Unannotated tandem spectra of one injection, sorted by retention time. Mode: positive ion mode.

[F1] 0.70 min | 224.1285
m/z 89.0594 (I=7.0) m/z 92.0443 (I=9.3) m/z 121.0253 (I=20.2) m/z 149.0654 (I=11.3) m/z 158.0899 (I=11.7) m/z 159.0968 (I=4.7) m/z 165.0567 (I=100.0) m/z 166.0542 (I=13.6) m/z 167.0703 (I=10.1) m/z 175.1257 (I=10.5) m/z 177.1035 (I=7.4) m/z 193.1089 (I=5.4) m/z 203.0484 (I=16.3) m/z 206.0659 (I=7.8) m/z 206.1161 (I=7.4) m/z 207.1458 (I=11.3) m/z 209.9626 (I=10.9) m/z 215.0260 (I=10.5) m/z 224.1304 (I=61.1)

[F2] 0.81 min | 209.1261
m/z 94.0702 (I=81.3) m/z 96.0819 (I=90.6) m/z 105.0236 (I=53.1) m/z 133.1067 (I=100.0) m/z 140.0467 (I=68.7) m/z 151.0373 (I=84.4) m/z 158.0752 (I=90.6) m/z 163.0738 (I=81.3) m/z 164.0434 (I=84.4) m/z 186.9516 (I=75.0)

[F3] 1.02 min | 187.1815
m/z 85.0611 (I=7.3) m/z 86.0711 (I=7.7) m/z 86.0955 (I=53.3) m/z 162.0326 (I=7.7) m/z 165.0315 (I=8.0) m/z 170.1526 (I=28.3) m/z 171.0572 (I=6.5) m/z 171.1685 (I=16.9) m/z 187.1833 (I=100.0)

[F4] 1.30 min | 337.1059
m/z 117.0580 (I=8.8) m/z 118.0823 (I=8.8) m/z 130.0874 (I=8.5) m/z 136.0797 (I=8.5) m/z 193.0915 (I=19.4) m/z 221.0928 (I=11.7) m/z 224.0281 (I=8.1) m/z 225.0393 (I=6.7) m/z 230.9792 (I=7.1) m/z 233.9805 (I=10.2) m/z 241.1334 (I=7.1) m/z 247.1543 (I=7.1) m/z 247.1829 (I=7.1) m/z 248.0933 (I=11.7) m/z 260.1846 (I=6.7) m/z 266.0464 (I=5.7) m/z 275.0652 (I=8.1) m/z 279.1061 (I=5.3) m/z 295.1330 (I=7.4) m/z 295.9062 (I=13.1) m/z 303.3084 (I=7.8) m/z 310.1487 (I=3.9) m/z 313.8177 (I=5.3) m/z 314.0680 (I=4.6) m/z 314.1196 (I=4.9) m/z 332.0089 (I=6.0) m/z 335.1301 (I=8.8) m/z 337.1034 (I=100.0)

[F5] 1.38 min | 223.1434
m/z 83.0460 (I=4.7) m/z 119.0511 (I=8.1) m/z 158.9929 (I=10.6) m/z 200.9769 (I=6.8) m/z 223.1451 (I=100.0)

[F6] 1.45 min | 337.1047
m/z 95.0444 (I=5.8) m/z 122.9940 (I=9.6) m/z 132.9889 (I=4.7) m/z 173.0728 (I=4.7) m/z 173.1018 (I=6.6) m/z 181.0869 (I=6.3) m/z 185.0537 (I=4.4) m/z 197.1233 (I=9.3) m/z 198.1334 (I=4.9) m/z 199.0805 (I=7.1) m/z 209.0806 (I=5.8) m/z 216.1011 (I=4.4) m/z 219.1377 (I=8.2) m/z 236.0895 (I=5.2) m/z 242.0616 (I=4.1) m/z 248.0772 (I=5.5) m/z 259.0554 (I=4.4) m/z 289.1199 (I=6.9) m/z 309.9111 (I=4.7) m/z 310.2308 (I=4.1) m/z 318.1425 (I=6.9) m/z 326.3803 (I=6.6) m/z 331.2142 (I=10.4) m/z 335.1650 (I=6.6) m/z 337.1024 (I=100.0)

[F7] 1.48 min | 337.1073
m/z 84.0837 (I=4.5) m/z 131.0724 (I=10.1) m/z 188.0708 (I=7.3) m/z 210.0418 (I=9.7) m/z 211.0650 (I=8.5) m/z 216.1441 (I=14.2) m/z 229.1044 (I=8.9) m/z 233.0621 (I=4.5) m/z 242.9630 (I=6.1) m/z 254.1470 (I=8.1) m/z 260.1589 (I=8.9) m/z 263.0510 (I=7.7) m/z 285.0661 (I=8.5) m/z 290.0840 (I=6.9) m/z 292.8979 (I=4.5) m/z 294.1056 (I=9.3) m/z 294.9833 (I=6.1) m/z 298.1364 (I=14.2) m/z 309.0574 (I=6.5) m/z 311.1672 (I=8.5) m/z 316.1527 (I=7.7) m/z 327.6982 (I=12.5) m/z 335.1610 (I=6.1) m/z 337.1060 (I=100.0)

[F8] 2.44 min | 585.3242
m/z 85.0300 (I=15.7) m/z 86.0977 (I=21.6) m/z 120.0780 (I=22.9) m/z 129.1015 (I=23.3) m/z 133.0638 (I=12.7) m/z 136.0777 (I=22.5) m/z 147.1104 (I=19.9) m/z 171.1108 (I=14.4) m/z 215.1444 (I=14.4) m/z 229.1549 (I=100.0) m/z 239.1237 (I=13.1) m/z 243.0663 (I=14.0) m/z 261.1691 (I=12.7) m/z 265.1297 (I=13.1) m/z 292.1243 (I=14.4) m/z 325.2068 (I=14.8) m/z 339.1731 (I=13.6) m/z 343.1910 (I=15.7) m/z 357.1758 (I=13.6) m/z 358.1885 (I=19.9) m/z 409.1022 (I=17.8) m/z 420.1108 (I=25.0) m/z 457.2289 (I=37.7) m/z 483.1988 (I=14.0) m/z 485.7298 (I=15.3) m/z 525.1351 (I=21.2) m/z 582.1915 (I=19.5) m/z 585.3162 (I=31.3)

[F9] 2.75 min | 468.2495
m/z 102.0664 (I=8.4) m/z 120.0801 (I=10.1) m/z 121.0887 (I=11.0) m/z 124.0738 (I=15.6) m/z 136.0777 (I=11.5) m/z 156.0823 (I=9.1) m/z 165.0759 (I=12.7) m/z 166.0893 (I=12.7) m/z 179.0891 (I=9.1) m/z 209.1101 (I=24.7) m/z 211.1231 (I=40.0) m/z 223.1270 (I=18.5) m/z 225.1412 (I=12.0) m/z 229.1539 (I=15.1) m/z 238.1487 (I=10.8) m/z 244.1239 (I=8.9) m/z 269.1317 (I=24.0) m/z 270.1354 (I=9.6) m/z 271.1440 (I=18.9) m/z 284.1496 (I=14.1) m/z 285.1655 (I=27.6) m/z 343.1618 (I=23.3) m/z 344.1741 (I=100.0) m/z 345.1704 (I=12.5) m/z 355.1854 (I=8.6) m/z 443.9634 (I=10.6) m/z 466.2830 (I=11.0) m/z 468.2508 (I=91.4)

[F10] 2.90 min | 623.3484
m/z 164.0730 (I=21.2) m/z 211.1151 (I=22.4) m/z 246.9162 (I=20.5) m/z 264.0870 (I=19.3) m/z 271.1414 (I=17.0) m/z 285.1230 (I=17.4) m/z 285.1627 (I=23.1) m/z 299.1422 (I=44.3) m/z 300.1381 (I=19.7) m/z 301.1229 (I=17.4) m/z 304.1465 (I=20.8) m/z 319.1733 (I=19.3) m/z 344.1764 (I=24.2) m/z 346.1962 (I=48.1) m/z 348.2079 (I=20.8) m/z 358.1487 (I=28.0) m/z 373.1748 (I=92.8) m/z 374.1818 (I=20.8) m/z 406.2153 (I=31.1) m/z 466.2390 (I=84.1) m/z 467.2414 (I=26.1) m/z 468.2531 (I=25.8) m/z 492.1895 (I=18.2) m/z 589.3027 (I=74.6) m/z 590.3108 (I=30.7) m/z 591.3218 (I=100.0) m/z 592.3195 (I=37.9) m/z 593.3296 (I=22.4)

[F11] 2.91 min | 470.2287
m/z 86.0956 (I=6.2) m/z 143.0871 (I=6.2) m/z 162.0843 (I=6.1) m/z 167.0843 (I=5.1) m/z 180.1098 (I=8.8) m/z 182.0937 (I=5.0) m/z 197.1091 (I=4.3) m/z 198.0848 (I=5.1) m/z 212.1009 (I=5.3) m/z 213.1065 (I=6.0) m/z 214.1175 (I=6.1) m/z 264.1041 (I=4.3) m/z 266.1129 (I=5.5) m/z 267.1156 (I=9.5) m/z 285.1232 (I=5.7) m/z 302.1287 (I=4.4) m/z 317.1518 (I=6.2) m/z 318.1544 (I=4.8) m/z 327.1321 (I=5.3) m/z 345.1448 (I=100.0) m/z 346.1544 (I=28.1) m/z 347.1440 (I=6.6) m/z 470.2286 (I=23.6)

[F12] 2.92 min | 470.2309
m/z 180.1006 (I=4.3) m/z 226.1160 (I=4.6) m/z 345.1442 (I=100.0) m/z 346.1493 (I=31.2) m/z 470.2302 (I=18.5)

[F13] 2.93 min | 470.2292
m/z 345.1451 (I=100.0) m/z 346.1497 (I=16.2) m/z 347.1490 (I=6.5) m/z 470.2300 (I=19.2)

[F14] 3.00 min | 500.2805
m/z 152.0715 (I=4.4) m/z 179.8724 (I=5.0) m/z 227.1432 (I=4.1) m/z 364.3025 (I=4.1) m/z 380.3329 (I=100.0) m/z 381.3073 (I=6.4) m/z 381.3385 (I=18.6) m/z 500.2840 (I=58.5)

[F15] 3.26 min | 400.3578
m/z 398.3428 (I=18.4) m/z 400.3577 (I=100.0)

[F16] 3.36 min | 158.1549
m/z 98.9753 (I=19.1) m/z 102.0907 (I=17.9) m/z 113.0854 (I=7.3) m/z 126.0452 (I=5.3) m/z 134.9960 (I=8.5) m/z 140.1130 (I=15.4) m/z 156.0801 (I=13.4) m/z 158.1525 (I=100.0)

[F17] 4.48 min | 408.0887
m/z 96.0688 (I=1.9) m/z 109.0742 (I=2.9) m/z 111.0855 (I=2.9) m/z 114.0177 (I=2.4) m/z 121.0403 (I=2.0) m/z 138.0795 (I=14.9) m/z 139.0899 (I=2.4) m/z 178.0326 (I=2.5) m/z 185.0750 (I=33.6) m/z 186.0799 (I=6.3) m/z 188.0229 (I=2.5) m/z 193.0195 (I=2.3) m/z 205.0286 (I=1.9) m/z 207.0526 (I=3.0) m/z 215.0686 (I=1.6) m/z 223.1066 (I=2.2) m/z 225.9982 (I=2.1) m/z 227.0695 (I=2.2) m/z 245.0742 (I=3.7) m/z 249.1252 (I=2.1) m/z 267.0746 (I=2.4) m/z 282.1120 (I=1.8) m/z 331.2704 (I=1.7) m/z 337.2094 (I=2.1) m/z 362.1035 (I=7.2) m/z 370.0974 (I=2.1) m/z 389.2534 (I=1.8) m/z 408.0862 (I=100.0)

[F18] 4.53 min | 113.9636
m/z 90.9478 (I=100.0) m/z 110.5148 (I=12.3) m/z 113.9652 (I=54.3)

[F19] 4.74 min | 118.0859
m/z 76.9335 (I=13.0) m/z 98.9732 (I=8.9) m/z 106.5302 (I=13.0) m/z 118.0847 (I=100.0)

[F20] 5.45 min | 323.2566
m/z 85.0631 (I=6.5) m/z 93.0671 (I=10.2) m/z 98.1028 (I=10.2) m/z 107.0843 (I=8.2) m/z 115.0749 (I=7.3) m/z 127.1470 (I=9.4) m/z 129.0614 (I=8.2) m/z 137.1210 (I=10.6) m/z 141.1574 (I=8.2) m/z 171.1344 (I=10.6) m/z 177.1669 (I=5.7) m/z 178.1012 (I=9.0) m/z 179.0290 (I=11.4) m/z 181.1519 (I=12.2) m/z 182.1680 (I=10.6) m/z 196.1759 (I=6.1) m/z 199.1739 (I=9.0) m/z 208.0430 (I=9.0) m/z 209.1838 (I=8.2) m/z 217.0389 (I=6.5) m/z 246.0288 (I=6.9) m/z 249.2461 (I=9.8) m/z 249.9514 (I=13.5) m/z 263.1956 (I=8.2) m/z 265.2158 (I=6.1) m/z 265.2572 (I=10.2) m/z 281.1227 (I=8.6) m/z 323.2545 (I=100.0)

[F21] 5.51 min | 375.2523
m/z 96.0870 (I=100.0) m/z 141.0912 (I=60.6) m/z 159.0934 (I=78.8) m/z 216.1243 (I=36.4) m/z 218.0262 (I=63.6) m/z 297.2340 (I=94.0) m/z 307.8813 (I=57.6) m/z 319.1928 (I=63.6) m/z 348.8842 (I=94.0) m/z 356.1022 (I=60.6) m/z 373.3167 (I=63.6)

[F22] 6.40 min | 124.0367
m/z 95.0890 (I=100.0) m/z 99.9465 (I=93.1) m/z 107.0583 (I=62.1)

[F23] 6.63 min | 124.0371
m/z 115.9622 (I=12.2) m/z 124.0358 (I=100.0)

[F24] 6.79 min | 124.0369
m/z 123.0347 (I=8.1) m/z 123.0533 (I=7.4) m/z 123.0933 (I=15.1) m/z 124.0383 (I=35.9) m/z 124.0857 (I=100.0)

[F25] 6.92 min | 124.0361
m/z 95.0836 (I=13.3) m/z 99.9464 (I=21.5) m/z 101.9465 (I=20.7) m/z 124.0386 (I=100.0)

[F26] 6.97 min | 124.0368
m/z 74.9399 (I=28.9) m/z 120.9607 (I=16.9) m/z 124.0396 (I=100.0)

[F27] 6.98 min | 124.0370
m/z 123.0939 (I=3.8) m/z 123.8891 (I=4.4) m/z 124.0360 (I=56.0) m/z 124.0874 (I=100.0)

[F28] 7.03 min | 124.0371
m/z 83.0501 (I=16.3) m/z 124.0384 (I=100.0)

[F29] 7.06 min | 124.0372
m/z 123.0450 (I=5.8) m/z 124.0376 (I=20.9) m/z 124.0866 (I=100.0)

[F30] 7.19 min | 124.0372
m/z 123.0897 (I=5.9) m/z 123.3779 (I=2.3) m/z 124.0364 (I=18.8) m/z 124.0873 (I=100.0) m/z 124.2072 (I=2.3) m/z 124.5069 (I=4.5)
